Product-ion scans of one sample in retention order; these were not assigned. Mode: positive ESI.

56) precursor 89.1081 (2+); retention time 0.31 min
[72.0453 | 64 / 72.0816 | 999]

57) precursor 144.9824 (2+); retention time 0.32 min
[62.9300 | 467 / 72.0819 | 45 / 73.4983 | 31 / 86.0974 | 197 / 87.6107 | 34 / 95.9613 | 33 / 96.2197 | 35 / 103.9568 | 46 / 121.9666 | 999 / 128.1073 | 236 / 138.5581 | 31 / 144.9827 | 144 / 153.2458 | 30]

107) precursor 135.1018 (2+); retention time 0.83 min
[51.7742 | 124 / 53.0228 | 132 / 54.1254 | 135 / 56.1817 | 107 / 58.9340 | 147 / 67.6375 | 129 / 68.0143 | 117 / 73.0658 | 999 / 79.6925 | 156 / 86.3622 | 176 / 88.2539 | 138 / 89.0604 | 158 / 91.2302 | 170 / 96.2237 | 193 / 107.5040 | 135 / 107.8764 | 216 / 131.6534 | 200 / 153.5537 | 191]

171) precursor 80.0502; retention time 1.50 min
[53.0395 | 14 / 80.0502 | 999]

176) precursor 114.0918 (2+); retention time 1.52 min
[67.0669 | 10 / 69.0707 | 49 / 70.6927 | 11 / 72.7726 | 13 / 75.8543 | 10 / 75.9023 | 15 / 79.0551 | 66 / 79.1874 | 13 / 79.2330 | 16 / 79.2383 | 16 / 79.2631 | 15 / 79.2687 | 10 / 82.7992 | 12 / 86.3610 | 12 / 86.5473 | 12 / 86.6575 | 14 / 95.0511 | 10 / 95.1961 | 11 / 96.0811 | 61 / 96.2212 | 12 / 107.8716 | 10 / 114.0918 | 999]

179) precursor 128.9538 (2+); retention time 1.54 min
[62.9826 | 196 / 72.4737 | 17 / 72.4827 | 16 / 75.5741 | 19 / 77.9370 | 20 / 78.8797 | 21 / 78.8941 | 18 / 78.8988 | 18 / 78.9097 | 23 / 78.9203 | 19 / 82.4027 | 19 / 82.4376 | 22 / 82.4424 | 20 / 82.4656 | 16 / 86.1874 | 18 / 86.2304 | 26 / 86.2604 | 16 / 86.3574 | 18 / 90.2853 | 17 / 94.7492 | 19 / 128.9537 | 999 / 138.5530 | 17]

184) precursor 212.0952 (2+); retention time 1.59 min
[58.0661 | 54 / 59.0500 | 8 / 72.0816 | 39 / 72.8303 | 6 / 75.8911 | 6 / 75.9385 | 7 / 77.9388 | 6 / 79.1000 | 5 / 79.1262 | 6 / 79.1525 | 5 / 79.2783 | 6 / 86.3577 | 6 / 86.5053 | 5 / 86.6490 | 6 / 86.6543 | 5 / 88.0763 | 16 / 90.0922 | 27 / 95.1046 | 6 / 123.0113 | 33 / 153.4476 | 6 / 212.0953 | 999 / 217.4929 | 5]

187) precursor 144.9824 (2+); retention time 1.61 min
[62.9299 | 490 / 78.3973 | 31 / 85.6872 | 33 / 86.0969 | 32 / 103.9565 | 40 / 121.9665 | 999 / 128.1075 | 41 / 131.7311 | 35 / 144.9825 | 107]

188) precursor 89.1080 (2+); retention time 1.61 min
[72.0454 | 39 / 72.0816 | 999]

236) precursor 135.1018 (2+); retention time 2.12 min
[52.0231 | 132 / 54.1206 | 151 / 69.7609 | 166 / 70.6890 | 166 / 73.0655 | 999 / 75.6569 | 185 / 77.9320 | 160 / 78.9793 | 186 / 79.0029 | 166 / 82.5159 | 153 / 82.5517 | 143 / 82.7534 | 135 / 95.1248 | 158 / 96.2109 | 177 / 107.8654 | 205 / 121.7729 | 213 / 122.2733 | 145 / 138.5444 | 153 / 141.3228 | 182 / 145.0283 | 162 / 153.3367 | 263]

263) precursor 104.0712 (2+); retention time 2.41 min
[58.0662 | 971 / 69.4487 | 603 / 72.4554 | 751 / 75.5322 | 624 / 75.5561 | 931 / 77.9374 | 667 / 78.8485 | 816 / 78.8532 | 587 / 78.8738 | 999 / 78.8883 | 589 / 78.9107 | 801 / 78.9642 | 967 / 78.9819 | 584 / 82.4079 | 605 / 82.4873 | 605 / 86.2359 | 783 / 86.2780 | 673 / 87.0446 | 714 / 90.3700 | 629 / 104.0710 | 992 / 109.8232 | 583 / 121.7754 | 703]

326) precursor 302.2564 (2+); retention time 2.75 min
[55.0551 | 111 / 65.0395 | 103 / 67.0551 | 882 / 68.0584 | 281 / 69.0707 | 130 / 79.0550 | 274 / 81.0342 | 781 / 81.0706 | 323 / 82.0376 | 268 / 82.0739 | 144 / 91.0549 | 145 / 93.0705 | 110 / 95.0498 | 870 / 95.0862 | 267 / 96.0530 | 311 / 107.0497 | 185 / 108.0530 | 115 / 109.1017 | 123 / 121.1014 | 111 / 206.1625 | 123 / 284.2447 | 125 / 302.2561 | 999]

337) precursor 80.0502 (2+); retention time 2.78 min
[53.0395 | 18 / 80.0502 | 999]

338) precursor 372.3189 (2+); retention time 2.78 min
[55.0551 | 258 / 56.0585 | 55 / 57.0708 | 157 / 59.0500 | 49 / 71.0863 | 178 / 72.0897 | 43 / 83.0498 | 103 / 101.0602 | 273 / 102.0635 | 71 / 111.0445 | 409 / 112.0478 | 158 / 129.0548 | 999 / 130.0581 | 374 / 147.0652 | 653 / 148.0686 | 267 / 241.1798 | 64 / 242.1831 | 105 / 259.1906 | 85 / 260.1938 | 147 / 277.2526 | 184 / 295.2632 | 69 / 372.3180 | 83]

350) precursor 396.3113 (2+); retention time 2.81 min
[55.0552 | 69 / 67.0551 | 361 / 79.0549 | 105 / 81.0342 | 224 / 81.0706 | 159 / 86.0973 | 64 / 87.0447 | 77 / 91.0552 | 90 / 95.0497 | 288 / 95.0863 | 121 / 109.1018 | 76 / 113.0601 | 193 / 118.0504 | 100 / 121.1015 | 91 / 135.1172 | 72 / 219.2107 | 101 / 283.2411 | 73 / 301.2525 | 999 / 319.2646 | 183 / 361.2734 | 99 / 379.2855 | 78 / 396.3068 | 91]

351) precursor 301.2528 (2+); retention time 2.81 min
[55.0551 | 129 / 65.0394 | 105 / 67.0551 | 894 / 69.0707 | 165 / 79.0550 | 281 / 81.0342 | 947 / 81.0706 | 427 / 91.0548 | 176 / 93.0704 | 166 / 95.0497 | 999 / 95.0861 | 322 / 105.0703 | 109 / 107.0496 | 281 / 107.0858 | 94 / 109.1016 | 159 / 121.0650 | 113 / 121.1014 | 183 / 131.0857 | 109 / 135.1168 | 113 / 205.1588 | 130 / 283.2416 | 103 / 301.2526 | 836]

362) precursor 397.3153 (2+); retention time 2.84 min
[55.0551 | 120 / 67.0550 | 441 / 79.0548 | 175 / 81.0341 | 213 / 81.0706 | 237 / 87.0449 | 100 / 91.0551 | 109 / 93.0706 | 95 / 95.0496 | 283 / 95.0862 | 177 / 96.0531 | 105 / 113.0599 | 173 / 118.0502 | 223 / 121.1015 | 117 / 133.1019 | 95 / 259.2420 | 85 / 301.2501 | 118 / 302.2559 | 999 / 310.3098 | 153 / 319.2617 | 115 / 320.2658 | 194 / 380.2877 | 95]

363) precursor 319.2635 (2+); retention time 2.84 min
[55.0187 | 169 / 67.0551 | 458 / 79.0550 | 205 / 81.0706 | 298 / 87.0447 | 375 / 91.0548 | 180 / 93.0705 | 176 / 95.0497 | 369 / 95.0861 | 253 / 105.0703 | 124 / 107.0860 | 118 / 109.1014 | 112 / 113.0601 | 999 / 121.1014 | 172 / 133.1013 | 117 / 135.1170 | 136 / 183.1379 | 103 / 219.2107 | 101 / 223.1693 | 119 / 245.2265 | 175 / 301.2527 | 178 / 319.2630 | 721]

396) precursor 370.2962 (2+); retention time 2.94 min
[55.0552 | 110 / 67.0550 | 313 / 69.0706 | 109 / 72.0451 | 155 / 79.0551 | 170 / 81.0343 | 161 / 81.0706 | 227 / 86.0970 | 118 / 93.0706 | 107 / 95.0498 | 165 / 95.0859 | 155 / 107.0861 | 88 / 113.0602 | 110 / 118.0503 | 613 / 121.1014 | 104 / 132.1022 | 112 / 257.2266 | 108 / 275.2371 | 969 / 293.2474 | 372 / 311.2590 | 179 / 353.2687 | 343 / 370.2946 | 999]

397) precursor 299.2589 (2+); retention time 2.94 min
[55.0551 | 228 / 57.0708 | 402 / 67.0551 | 366 / 69.0707 | 269 / 71.0864 | 316 / 79.0550 | 154 / 81.0706 | 505 / 83.0862 | 309 / 91.0549 | 111 / 95.0861 | 268 / 97.1018 | 330 / 107.0858 | 113 / 109.1015 | 181 / 111.1173 | 171 / 123.1171 | 220 / 125.1329 | 93 / 141.1275 | 443 / 245.2269 | 231 / 253.2519 | 148 / 263.2370 | 284 / 281.2499 | 170 / 299.2618 | 999]

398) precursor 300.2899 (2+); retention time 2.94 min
[57.0708 | 115 / 62.0609 | 999 / 67.0551 | 55 / 71.0864 | 57 / 81.0706 | 56 / 88.0763 | 55 / 91.0548 | 54 / 95.0861 | 51 / 213.0910 | 77 / 282.2797 | 42 / 283.2635 | 139]

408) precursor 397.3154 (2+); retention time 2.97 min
[55.0553 | 97 / 67.0551 | 353 / 72.0453 | 293 / 79.0545 | 129 / 81.0342 | 236 / 81.0706 | 214 / 91.0544 | 127 / 93.0705 | 126 / 95.0500 | 217 / 95.0862 | 188 / 109.1018 | 81 / 113.0603 | 157 / 118.0502 | 999 / 119.0538 | 243 / 121.1017 | 84 / 135.1172 | 92 / 301.2539 | 144 / 302.2563 | 970 / 310.3098 | 153 / 319.2601 | 146 / 320.2667 | 197 / 397.3131 | 797]

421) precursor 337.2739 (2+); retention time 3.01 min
[55.0552 | 163 / 67.0551 | 651 / 69.0708 | 137 / 79.0550 | 224 / 81.0706 | 460 / 83.0862 | 125 / 85.0291 | 128 / 91.0549 | 212 / 93.0705 | 179 / 95.0498 | 522 / 95.0862 | 346 / 105.0706 | 124 / 107.0861 | 126 / 109.1016 | 177 / 113.0601 | 168 / 121.1015 | 236 / 123.1170 | 138 / 135.1170 | 183 / 219.2112 | 137 / 259.2422 | 164 / 277.2527 | 999 / 319.2638 | 138]

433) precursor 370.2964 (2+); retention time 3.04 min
[55.0552 | 117 / 67.0551 | 356 / 69.0707 | 109 / 72.0452 | 168 / 79.0549 | 216 / 81.0343 | 183 / 81.0706 | 208 / 86.0973 | 114 / 91.0552 | 87 / 93.0704 | 112 / 95.0498 | 154 / 95.0860 | 210 / 109.1022 | 98 / 113.0604 | 174 / 118.0502 | 792 / 121.1016 | 139 / 132.1023 | 105 / 275.2368 | 999 / 293.2477 | 429 / 311.2589 | 185 / 353.2693 | 271 / 370.2956 | 749]

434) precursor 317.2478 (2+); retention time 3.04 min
[55.0552 | 100 / 67.0551 | 200 / 69.0708 | 80 / 71.0862 | 100 / 79.0550 | 143 / 81.0342 | 320 / 81.0706 | 150 / 83.0861 | 72 / 91.0549 | 139 / 93.0704 | 97 / 95.0499 | 79 / 95.0862 | 84 / 99.0809 | 119 / 105.0702 | 74 / 109.1014 | 65 / 131.0856 | 58 / 133.1011 | 57 / 193.1226 | 94 / 203.1443 | 59 / 299.2354 | 119 / 300.3423 | 92 / 317.2481 | 999]

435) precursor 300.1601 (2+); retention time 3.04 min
[57.0708 | 37 / 62.0609 | 321 / 65.0394 | 44 / 70.0659 | 32 / 88.0764 | 548 / 91.0549 | 385 / 107.0495 | 28 / 119.0495 | 212 / 152.0623 | 62 / 157.0650 | 35 / 165.0701 | 45 / 167.0856 | 31 / 170.0724 | 49 / 213.0912 | 837 / 283.2632 | 54 / 300.1598 | 999]

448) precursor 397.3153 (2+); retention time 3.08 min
[55.0552 | 88 / 67.0551 | 278 / 72.0452 | 287 / 79.0551 | 128 / 81.0341 | 153 / 81.0707 | 164 / 91.0549 | 138 / 93.0705 | 99 / 95.0497 | 134 / 95.0862 | 136 / 113.0600 | 126 / 118.0501 | 999 / 119.0535 | 225 / 119.0858 | 86 / 121.1014 | 85 / 237.2408 | 79 / 300.3676 | 74 / 301.2527 | 116 / 302.2559 | 682 / 310.3099 | 82 / 320.2666 | 103 / 397.3136 | 894]

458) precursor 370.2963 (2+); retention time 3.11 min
[55.0553 | 138 / 67.0551 | 301 / 69.0709 | 69 / 72.0453 | 246 / 79.0552 | 185 / 81.0344 | 195 / 81.0708 | 292 / 91.0548 | 138 / 93.0707 | 133 / 95.0498 | 137 / 95.0863 | 165 / 105.0704 | 60 / 113.0602 | 165 / 118.0503 | 719 / 121.1016 | 75 / 135.1176 | 72 / 257.2250 | 63 / 275.2372 | 999 / 293.2471 | 360 / 311.2578 | 182 / 353.2682 | 267 / 370.2945 | 567]

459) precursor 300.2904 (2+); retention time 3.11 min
[57.0708 | 104 / 62.0609 | 999 / 67.0551 | 49 / 71.0863 | 52 / 88.0763 | 327 / 91.0548 | 269 / 95.0861 | 49 / 109.1019 | 36 / 119.0496 | 122 / 152.0617 | 46 / 157.0650 | 36 / 165.0700 | 40 / 167.0852 | 39 / 213.0909 | 475 / 282.2792 | 38 / 283.2625 | 148]

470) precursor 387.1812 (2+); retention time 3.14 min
[79.0550 | 57 / 103.0547 | 37 / 105.0704 | 999 / 121.0651 | 59 / 387.1804 | 87]

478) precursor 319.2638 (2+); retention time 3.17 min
[55.0188 | 202 / 55.0551 | 131 / 67.0550 | 531 / 79.0549 | 259 / 81.0706 | 376 / 87.0446 | 367 / 91.0549 | 284 / 93.0704 | 256 / 95.0497 | 387 / 95.0862 | 332 / 105.0704 | 158 / 109.1016 | 140 / 113.0601 | 966 / 121.1013 | 166 / 131.0852 | 133 / 133.1011 | 145 / 245.2266 | 219 / 257.1651 | 499 / 283.1435 | 173 / 301.1548 | 999 / 301.2519 | 305 / 319.2626 | 752]

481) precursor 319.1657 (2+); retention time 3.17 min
[55.0188 | 58 / 55.0552 | 45 / 67.0551 | 135 / 79.0550 | 65 / 81.0706 | 105 / 87.0447 | 99 / 91.0548 | 74 / 93.0705 | 57 / 95.0496 | 92 / 95.0861 | 77 / 113.0601 | 264 / 121.1017 | 56 / 135.1170 | 42 / 186.0910 | 43 / 194.1171 | 41 / 231.1126 | 54 / 245.2266 | 60 / 257.1648 | 278 / 283.1440 | 69 / 301.1547 | 412 / 301.2522 | 73 / 319.1653 | 999]

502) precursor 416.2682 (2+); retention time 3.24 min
[87.0446 | 62 / 89.0604 | 482 / 101.0604 | 52 / 133.0861 | 359 / 145.0860 | 58 / 177.1124 | 110 / 399.2407 | 999 / 407.7542 | 485]

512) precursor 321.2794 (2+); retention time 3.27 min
[55.0552 | 170 / 67.0551 | 412 / 69.0707 | 122 / 79.0550 | 159 / 81.0344 | 89 / 81.0706 | 357 / 83.0863 | 94 / 87.0448 | 122 / 91.0549 | 117 / 93.0706 | 135 / 95.0862 | 258 / 105.0703 | 72 / 107.0860 | 95 / 109.1017 | 128 / 113.0602 | 192 / 121.1016 | 112 / 123.1171 | 74 / 135.1170 | 76 / 136.1122 | 117 / 196.1334 | 371 / 303.2674 | 125 / 321.2782 | 999]

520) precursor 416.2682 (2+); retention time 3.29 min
[87.0446 | 57 / 89.0604 | 450 / 101.0603 | 41 / 133.0862 | 332 / 145.0860 | 52 / 177.1126 | 101 / 399.2409 | 999 / 407.7542 | 441]

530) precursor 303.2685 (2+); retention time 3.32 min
[55.0551 | 190 / 67.0551 | 264 / 69.0707 | 179 / 79.0551 | 169 / 81.0342 | 414 / 81.0706 | 232 / 83.0863 | 119 / 91.0549 | 165 / 93.0705 | 135 / 95.0499 | 104 / 95.0862 | 198 / 97.1018 | 103 / 105.0705 | 95 / 107.0860 | 79 / 109.1015 | 107 / 119.0861 | 96 / 121.1015 | 148 / 123.0809 | 84 / 131.0858 | 89 / 133.1015 | 97 / 285.2574 | 172 / 303.2684 | 999]

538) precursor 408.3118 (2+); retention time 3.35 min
[67.0552 | 117 / 79.0553 | 122 / 81.0709 | 124 / 86.0609 | 124 / 89.0607 | 129 / 91.0552 | 165 / 93.0707 | 156 / 105.0704 | 231 / 107.0864 | 126 / 119.0859 | 118 / 132.0658 | 345 / 133.1017 | 65 / 145.1011 | 235 / 300.3163 | 134 / 308.2585 | 164 / 309.2578 | 386 / 337.2547 | 229 / 355.2632 | 906 / 373.2741 | 747 / 391.2843 | 999 / 399.7415 | 283 / 408.3129 | 809]

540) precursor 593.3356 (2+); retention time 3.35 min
[120.0811 | 27 / 136.0759 | 97 / 164.0712 | 18 / 180.1022 | 44 / 196.0997 | 21 / 197.1071 | 34 / 210.1154 | 37 / 211.1232 | 212 / 212.1311 | 47 / 224.1305 | 44 / 225.1387 | 93 / 239.1548 | 23 / 269.1290 | 100 / 270.1364 | 26 / 283.1446 | 18 / 285.1592 | 22 / 303.1712 | 19 / 343.1656 | 218 / 344.1733 | 577 / 468.2497 | 146 / 469.2574 | 89 / 593.3340 | 999]

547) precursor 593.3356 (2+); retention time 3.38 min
[55.0551 | 21 / 108.0814 | 21 / 120.0811 | 29 / 136.0757 | 92 / 180.1022 | 39 / 196.0992 | 22 / 197.1077 | 37 / 210.1147 | 40 / 211.1232 | 234 / 212.1310 | 47 / 223.1220 | 21 / 224.1307 | 46 / 225.1386 | 101 / 239.1542 | 25 / 269.1287 | 104 / 270.1364 | 23 / 283.1436 | 19 / 343.1653 | 187 / 344.1731 | 559 / 468.2497 | 137 / 469.2574 | 76 / 593.3336 | 999]

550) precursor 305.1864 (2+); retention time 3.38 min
[120.0811 | 166 / 121.0889 | 137 / 180.1021 | 999 / 305.1857 | 63]

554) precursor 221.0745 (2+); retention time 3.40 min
[79.0121 | 5 / 109.0110 | 76 / 117.0577 | 19 / 124.0220 | 14 / 136.0218 | 67 / 150.0373 | 89 / 175.0325 | 6 / 177.0484 | 87 / 221.0745 | 999]

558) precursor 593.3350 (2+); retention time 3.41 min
[55.0551 | 21 / 120.0811 | 32 / 136.0758 | 100 / 180.1022 | 38 / 196.0996 | 30 / 197.1074 | 41 / 210.1151 | 39 / 211.1231 | 252 / 212.1308 | 45 / 223.1228 | 24 / 224.1305 | 55 / 225.1386 | 106 / 239.1537 | 26 / 269.1284 | 110 / 270.1363 | 30 / 283.1446 | 25 / 285.1589 | 21 / 343.1656 | 203 / 344.1732 | 563 / 468.2496 | 138 / 469.2574 | 82 / 593.3336 | 999]

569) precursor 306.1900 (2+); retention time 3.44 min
[120.0811 | 152 / 121.0881 | 123 / 122.0922 | 92 / 180.1021 | 734 / 181.1055 | 999]

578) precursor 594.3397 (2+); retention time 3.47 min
[89.0603 | 45 / 133.0861 | 38 / 136.0757 | 73 / 137.0790 | 21 / 180.1021 | 30 / 197.1067 | 26 / 210.1150 | 27 / 211.1227 | 123 / 212.1275 | 102 / 224.1300 | 28 / 225.1375 | 61 / 226.1424 | 38 / 269.1287 | 54 / 270.1324 | 61 / 343.1651 | 75 / 344.1717 | 296 / 345.1764 | 289 / 468.2524 | 26 / 469.2531 | 112 / 470.2613 | 53 / 577.3456 | 26 / 594.3370 | 999]

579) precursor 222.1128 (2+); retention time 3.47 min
[57.0345 | 33 / 103.0548 | 119 / 120.0811 | 999 / 166.0864 | 587 / 176.1073 | 116 / 222.1115 | 85]

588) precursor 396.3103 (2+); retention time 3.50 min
[55.0552 | 65 / 67.0551 | 233 / 69.0708 | 58 / 79.0551 | 85 / 81.0342 | 47 / 81.0706 | 152 / 91.0550 | 51 / 93.0706 | 64 / 95.0499 | 61 / 95.0861 | 128 / 107.0862 | 47 / 118.0505 | 48 / 121.1017 | 55 / 135.1171 | 77 / 236.2374 | 999 / 301.2530 | 104 / 378.3013 | 51 / 396.3118 | 708]

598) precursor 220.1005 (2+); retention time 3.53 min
[56.0504 | 213 / 61.0115 | 346 / 71.0499 | 145 / 72.2507 | 50 / 75.3556 | 69 / 77.9346 | 56 / 78.6649 | 81 / 82.1968 | 56 / 85.9777 | 70 / 86.0071 | 47 / 90.0197 | 46 / 94.3206 | 47 / 104.0534 | 553 / 118.0654 | 48 / 126.0915 | 254 / 132.3094 | 47 / 133.0318 | 342 / 150.0583 | 999 / 172.0970 | 320 / 174.0948 | 825 / 210.9451 | 71 / 220.0989 | 418]

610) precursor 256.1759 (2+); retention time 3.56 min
[89.0603 | 546 / 133.0860 | 526 / 151.0972 | 54 / 177.1130 | 89 / 239.1491 | 999]

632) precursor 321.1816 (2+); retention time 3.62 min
[55.0551 | 403 / 67.0550 | 352 / 69.0707 | 112 / 79.0550 | 178 / 81.0707 | 339 / 83.0862 | 248 / 91.0550 | 117 / 93.0706 | 106 / 95.0860 | 210 / 108.0813 | 715 / 113.0601 | 151 / 126.0916 | 253 / 136.0756 | 270 / 150.0914 | 493 / 168.1021 | 938 / 178.0865 | 496 / 180.1018 | 134 / 196.0971 | 381 / 275.1754 | 354 / 293.1862 | 193 / 303.1698 | 773 / 321.1814 | 999]

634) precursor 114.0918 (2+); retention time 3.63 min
[55.0553 | 7 / 58.0297 | 22 / 69.0706 | 28 / 70.0659 | 94 / 79.0550 | 34 / 86.0971 | 13 / 96.0814 | 25 / 97.0654 | 11 / 114.0918 | 999]

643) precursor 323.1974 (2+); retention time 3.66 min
[55.0551 | 51 / 67.0551 | 79 / 79.0549 | 65 / 95.0860 | 62 / 108.0812 | 515 / 120.0818 | 75 / 121.0888 | 68 / 124.0760 | 196 / 136.0757 | 73 / 138.0920 | 78 / 156.1022 | 53 / 164.0709 | 95 / 166.0863 | 160 / 168.1020 | 999 / 180.1021 | 543 / 181.0855 | 49 / 182.0813 | 208 / 245.1646 | 94 / 305.1859 | 427 / 323.1998 | 177]

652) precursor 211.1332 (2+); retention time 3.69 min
[55.0551 | 52 / 67.0551 | 125 / 69.0708 | 187 / 78.1990 | 65 / 79.0549 | 125 / 81.0706 | 157 / 91.0550 | 232 / 93.0705 | 115 / 95.0498 | 135 / 105.0703 | 257 / 107.0858 | 60 / 107.8706 | 51 / 109.0653 | 115 / 111.0563 | 58 / 133.1013 | 974 / 147.1168 | 278 / 151.1119 | 999 / 155.0703 | 296 / 165.1271 | 56 / 175.1115 | 218 / 193.1222 | 765 / 211.1334 | 555]

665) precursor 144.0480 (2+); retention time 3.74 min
[55.0551 | 8 / 65.0393 | 11 / 70.0657 | 11 / 84.0451 | 32 / 98.0604 | 16 / 98.0968 | 35 / 99.0269 | 17 / 112.0221 | 17 / 113.0298 | 254 / 114.0376 | 10 / 126.0374 | 116 / 126.0916 | 160 / 144.0479 | 999]

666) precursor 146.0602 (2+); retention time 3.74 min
[91.0548 | 344 / 115.0251 | 41 / 117.0577 | 66 / 118.0655 | 999 / 146.0604 | 562]

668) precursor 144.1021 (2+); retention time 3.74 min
[55.0551 | 41 / 56.0502 | 35 / 58.0660 | 43 / 65.0393 | 45 / 70.0658 | 59 / 84.0451 | 109 / 98.0607 | 58 / 98.0970 | 156 / 99.0267 | 56 / 112.0218 | 57 / 113.0298 | 999 / 126.0374 | 405 / 126.0915 | 813 / 144.1020 | 800]

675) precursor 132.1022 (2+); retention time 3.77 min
[69.0710 | 38 / 77.9361 | 32 / 82.3789 | 32 / 86.0971 | 999 / 86.3573 | 30 / 132.1020 | 41]

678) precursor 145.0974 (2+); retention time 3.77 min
[70.0660 | 123 / 88.0763 | 999 / 114.0329 | 66 / 127.0950 | 125 / 145.0965 | 59]

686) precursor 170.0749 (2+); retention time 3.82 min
[54.0348 | 28 / 55.0425 | 33 / 81.0455 | 180 / 82.0533 | 88 / 86.0970 | 16 / 122.0716 | 105 / 123.0794 | 421 / 170.0748 | 999]

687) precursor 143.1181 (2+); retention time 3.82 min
[55.0550 | 215 / 61.0405 | 426 / 72.6995 | 16 / 75.6993 | 16 / 78.9915 | 16 / 79.0272 | 15 / 79.1743 | 19 / 79.1799 | 15 / 79.1898 | 25 / 79.2189 | 28 / 82.6789 | 16 / 82.7621 | 17 / 83.0862 | 198 / 86.3528 | 21 / 92.2106 | 15 / 96.2100 | 18 / 99.7131 | 15 / 114.3656 | 16 / 121.7654 | 16 / 138.5453 | 21 / 143.1179 | 999 / 153.5586 | 16]

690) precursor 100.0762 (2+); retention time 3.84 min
[55.0551 | 17 / 56.0504 | 122 / 70.0660 | 29 / 72.0815 | 45 / 82.0658 | 37 / 100.0763 | 999]

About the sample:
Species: Homo sapiens
MS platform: Thermo Q Exactive HF hybrid Orbitrap
Clinical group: peanut allergic
Material: feces
Run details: allergic infant: Allergic 8 yrs; chromatography: HILIC; SeQuant ZIC-pHILIC (150 x 2.1 mm,5um)
Project: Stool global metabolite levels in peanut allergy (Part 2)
